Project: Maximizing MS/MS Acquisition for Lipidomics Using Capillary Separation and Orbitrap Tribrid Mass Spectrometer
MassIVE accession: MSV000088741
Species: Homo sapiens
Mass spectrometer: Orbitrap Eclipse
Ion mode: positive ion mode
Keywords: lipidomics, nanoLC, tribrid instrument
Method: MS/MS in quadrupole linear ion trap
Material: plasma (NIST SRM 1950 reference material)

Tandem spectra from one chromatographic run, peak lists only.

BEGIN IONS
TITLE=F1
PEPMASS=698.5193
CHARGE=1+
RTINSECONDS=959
239.0231 999
184.0621 812
225.0280 736
299.0081 581
221.0450 559
369.1620 406
295.0790 382
148.9380 339
167.0681 321
71.0170 151
73.0420 143
81.0460 123
313.1140 115
280.9101 111
95.0540 103
227.0201 103
354.9401 102
133.0690 89
277.0320 84
83.0611 82
171.1021 73
91.0030 65
END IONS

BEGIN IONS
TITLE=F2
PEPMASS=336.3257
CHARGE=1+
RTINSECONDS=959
281.1771 999
309.1711 150
57.0610 145
95.0510 138
225.0300 126
151.1111 103
69.0920 98
81.0990 97
89.0531 90
123.0950 88
319.1151 83
97.1120 71
83.0740 69
71.0380 59
87.0960 56
107.1310 56
135.0341 53
133.1180 44
58.9590 38
302.1670 37
249.2371 36
175.1110 36
END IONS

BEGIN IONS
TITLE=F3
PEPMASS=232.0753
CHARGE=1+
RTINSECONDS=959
204.0500 999
105.0820 592
177.1050 226
203.1100 209
195.1120 107
176.0030 47
222.1980 44
95.0490 40
204.8351 32
99.0380 21
END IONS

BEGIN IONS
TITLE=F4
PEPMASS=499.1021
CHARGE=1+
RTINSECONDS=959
104.0930 999
186.0910 935
184.0961 739
105.1391 644
185.1320 582
482.3730 399
186.9960 345
106.1090 295
188.0560 137
86.1091 105
107.1120 76
315.2751 48
306.3391 39
480.3980 35
59.9730 33
317.3120 32
261.1910 31
423.2290 29
END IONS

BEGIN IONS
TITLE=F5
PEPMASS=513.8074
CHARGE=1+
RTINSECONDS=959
401.7291 999
383.7130 691
202.0170 579
123.0561 562
89.0360 540
216.1450 534
355.6650 492
406.9390 444
132.9961 335
373.9630 319
369.7620 317
215.8270 287
102.0991 277
387.6721 276
371.9030 273
357.7850 268
384.0780 262
184.0750 255
189.1150 239
391.8210 227
363.3470 211
179.1270 197
END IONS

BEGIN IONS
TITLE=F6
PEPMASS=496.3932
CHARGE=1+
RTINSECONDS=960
313.2830 999
106.1281 822
258.1310 429
87.8680 280
88.9600 237
86.9130 216
100.0210 53
181.8470 44
240.1570 40
283.3500 36
185.7810 30
199.1710 28
97.9540 26
END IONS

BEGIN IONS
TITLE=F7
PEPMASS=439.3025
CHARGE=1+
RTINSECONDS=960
379.2650 999
133.0300 886
56.9930 615
239.0730 504
422.3210 498
240.1470 362
134.0150 349
184.1090 291
89.9921 261
177.0910 233
88.0980 211
421.2260 168
275.0981 149
121.1090 142
379.7890 113
125.0101 97
95.0740 93
151.0110 90
57.9700 88
99.0120 81
165.0170 79
184.9781 78
END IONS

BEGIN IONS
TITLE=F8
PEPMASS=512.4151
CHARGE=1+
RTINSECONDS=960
184.0060 999
89.0680 879
133.1550 815
104.1001 623
327.1780 332
177.1810 244
494.3500 168
71.0231 132
495.3880 95
85.0571 65
86.1011 58
87.0590 58
142.0760 55
56.9870 54
258.0650 49
283.0891 46
459.4771 44
477.4510 43
185.0301 38
98.9540 38
363.2300 36
195.1021 32
END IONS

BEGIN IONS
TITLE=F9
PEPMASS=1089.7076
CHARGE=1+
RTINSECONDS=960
184.0750 999
104.0631 294
185.0311 158
496.3521 151
497.3640 137
595.3961 129
594.4091 116
478.4171 38
105.1061 29
479.3490 26
125.0360 25
536.2510 22
END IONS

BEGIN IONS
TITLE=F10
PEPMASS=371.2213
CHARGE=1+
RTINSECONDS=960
315.1690 999
129.0560 916
111.0581 802
285.0291 739
91.0871 526
101.0680 479
73.0321 470
287.1580 382
147.0370 378
355.0910 230
301.0721 219
56.9600 216
71.0340 214
88.9950 193
149.0110 183
268.9410 132
299.0660 131
167.0051 126
133.0370 97
150.9810 78
169.0250 72
83.0401 58
END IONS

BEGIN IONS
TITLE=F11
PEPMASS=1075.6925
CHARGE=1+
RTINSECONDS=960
184.0730 999
580.4250 341
496.3910 308
478.3770 128
125.1161 43
397.3550 33
459.2520 26
484.3460 20
END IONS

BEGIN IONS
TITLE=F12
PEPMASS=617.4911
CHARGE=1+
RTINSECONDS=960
142.0580 999
89.0570 359
143.1040 289
133.0051 247
364.2130 174
88.0831 132
134.0980 130
363.2330 120
90.0920 108
434.3771 107
134.9870 74
417.2710 71
419.1930 67
418.4420 64
177.1021 58
91.0390 56
420.3720 56
178.1140 50
561.2211 49
307.1161 36
558.3410 34
86.9611 29
END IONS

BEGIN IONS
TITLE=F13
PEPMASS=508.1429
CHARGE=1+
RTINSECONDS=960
184.0390 999
104.0660 891
122.9510 254
490.4431 224
478.3640 95
86.0130 74
124.0930 53
412.0640 48
115.9781 38
325.2610 25
196.0880 25
324.2220 24
59.9230 22
258.0510 21
240.0980 20
END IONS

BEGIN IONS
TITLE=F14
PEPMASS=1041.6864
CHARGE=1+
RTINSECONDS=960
104.1050 999
184.1711 764
547.2661 234
548.4310 222
547.6891 170
86.0400 150
497.3480 139
496.2821 131
186.0231 87
459.2160 72
496.7070 62
515.8640 56
546.2961 56
672.1450 50
478.4041 44
365.0720 44
479.6640 41
420.1560 41
376.8990 39
125.0981 38
480.3340 37
530.1970 36
END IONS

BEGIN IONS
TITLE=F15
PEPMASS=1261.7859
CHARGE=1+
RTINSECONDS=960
518.2700 999
459.3330 897
104.0971 746
460.3790 427
519.2720 262
520.3480 159
518.6960 148
184.0401 142
460.7831 141
461.1780 129
198.0391 90
146.8920 79
1015.2731 73
1118.7030 65
584.8400 62
550.2710 62
767.6490 62
185.0710 60
446.5340 58
105.0300 57
313.1591 55
98.8640 52
END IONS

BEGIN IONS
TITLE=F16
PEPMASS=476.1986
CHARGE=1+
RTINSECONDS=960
86.1161 999
420.3250 912
87.0740 267
162.9980 266
419.3160 142
125.0470 141
181.0060 101
184.0641 100
71.0991 84
163.9550 75
284.2860 62
240.1500 58
202.1670 40
57.0250 38
239.2230 37
123.1380 36
95.1000 32
109.1280 29
338.2550 26
81.0950 24
302.0470 22
72.0281 21
END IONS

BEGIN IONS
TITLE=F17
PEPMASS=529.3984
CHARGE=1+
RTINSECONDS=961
184.0630 999
185.0840 260
104.0770 127
389.3110 71
512.5160 49
105.0960 32
86.1230 30
END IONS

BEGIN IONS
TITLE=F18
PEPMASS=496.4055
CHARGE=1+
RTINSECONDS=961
313.3490 999
106.1350 856
183.8670 787
105.0660 475
258.1730 450
87.9360 223
86.9680 219
88.9060 218
419.2770 160
99.9300 62
85.9310 47
240.1980 39
199.1330 31
312.8141 25
END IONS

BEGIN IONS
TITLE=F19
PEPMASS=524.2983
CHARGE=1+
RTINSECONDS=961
184.0231 999
185.0580 292
186.0511 220
104.1441 184
496.3550 176
478.3470 90
281.9840 61
86.0191 47
506.3680 41
87.0020 37
105.0800 25
END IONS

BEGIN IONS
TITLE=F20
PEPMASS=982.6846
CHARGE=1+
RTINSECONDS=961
496.3630 999
104.1021 565
184.0350 454
478.3231 190
85.9611 57
313.2180 30
497.0170 29
122.9610 25
258.1831 21
END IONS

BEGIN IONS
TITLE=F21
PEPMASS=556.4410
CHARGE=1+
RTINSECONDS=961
133.1260 999
88.9891 916
177.0710 344
371.2751 240
184.0350 191
312.1761 141
497.1520 87
538.4170 84
497.5790 83
71.0530 79
286.1700 65
356.3510 61
116.9720 60
503.5310 57
485.7180 56
500.2420 55
87.0491 54
327.1600 54
72.9550 51
415.2110 51
95.0501 46
225.2651 42
END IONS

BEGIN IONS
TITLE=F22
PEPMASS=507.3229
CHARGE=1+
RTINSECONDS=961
123.0130 999
411.1100 270
104.0770 235
105.0720 52
478.2940 47
342.2030 42
102.1160 40
184.0001 26
471.3040 23
489.0650 21
478.6920 20
END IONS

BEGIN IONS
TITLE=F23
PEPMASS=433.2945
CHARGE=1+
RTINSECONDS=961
141.0811 999
433.2900 936
71.0151 858
85.1050 632
56.9821 564
148.9760 390
135.0181 384
136.0920 219
81.0650 199
415.2120 192
83.0510 145
159.1321 144
377.2550 105
97.0950 85
133.1240 81
373.2430 77
69.0270 72
58.9640 69
387.2921 65
151.0791 61
416.1270 58
163.0240 56
END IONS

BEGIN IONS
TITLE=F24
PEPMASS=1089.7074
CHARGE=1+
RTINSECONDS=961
184.0470 999
104.1151 503
496.4260 448
478.3260 104
185.0240 91
86.1131 85
596.3710 69
497.3240 66
595.5000 59
594.3090 51
536.1620 48
460.2500 44
459.4261 42
498.2391 30
313.2390 28
536.5850 26
535.1931 26
479.3480 25
537.1220 20
185.9670 20
105.1271 20
519.3101 20
END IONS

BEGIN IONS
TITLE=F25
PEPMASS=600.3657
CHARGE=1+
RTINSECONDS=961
184.0820 999
201.1770 211
185.0870 210
499.1860 118
555.1950 89
104.1030 85
89.0460 81
133.0571 73
86.1170 65
283.9550 56
111.0900 41
555.5771 35
284.8260 30
401.1500 28
255.2110 27
498.2530 24
285.2650 24
415.3550 23
147.1411 20
END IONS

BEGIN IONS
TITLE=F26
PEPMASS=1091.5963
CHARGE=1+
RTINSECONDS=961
184.0690 999
104.1440 446
496.2500 301
497.2831 203
185.0950 170
498.2940 167
478.5391 144
186.0590 120
479.2321 117
105.0611 94
480.1831 77
572.2500 60
598.6550 53
497.7010 52
983.4770 52
934.3621 49
656.1900 47
166.1860 46
999.6030 41
796.8260 40
509.3230 38
677.0050 38
END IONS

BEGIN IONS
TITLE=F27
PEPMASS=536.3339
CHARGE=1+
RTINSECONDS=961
184.0370 999
104.0551 972
300.0710 773
298.9190 768
416.0090 280
105.1340 265
149.0430 231
478.2151 193
519.5050 193
501.3300 191
184.9420 160
166.9830 150
281.1570 141
519.1490 133
167.9960 120
223.1510 113
504.2130 110
221.9741 102
282.0830 101
91.0530 99
120.0970 98
415.0150 93
END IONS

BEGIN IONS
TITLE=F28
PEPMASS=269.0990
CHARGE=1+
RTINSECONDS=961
99.0461 999
241.0331 740
56.9530 312
81.0341 221
69.0291 209
213.1861 191
82.9660 172
109.0410 145
97.1271 145
95.0291 128
209.2540 115
111.0840 113
251.1410 94
123.0910 94
135.1691 87
185.1270 86
107.1060 79
195.1650 73
149.0620 69
121.1180 67
227.0110 66
147.0410 65
END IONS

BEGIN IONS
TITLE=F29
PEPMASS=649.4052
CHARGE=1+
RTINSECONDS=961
346.4070 999
565.3840 410
184.1200 378
547.3561 316
188.0070 138
220.0121 85
140.0001 79
152.0211 74
649.4070 62
122.0741 58
595.3920 51
294.0690 47
170.1280 44
86.0031 32
613.3790 29
577.3771 26
END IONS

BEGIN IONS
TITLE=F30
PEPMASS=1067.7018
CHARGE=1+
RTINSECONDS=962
184.1001 999
104.1031 765
496.3030 497
573.4150 361
572.4020 288
497.3970 276
555.3210 117
185.0410 110
478.3720 86
86.1060 84
554.3840 78
105.1180 70
479.3441 63
124.9641 24
573.0010 23
END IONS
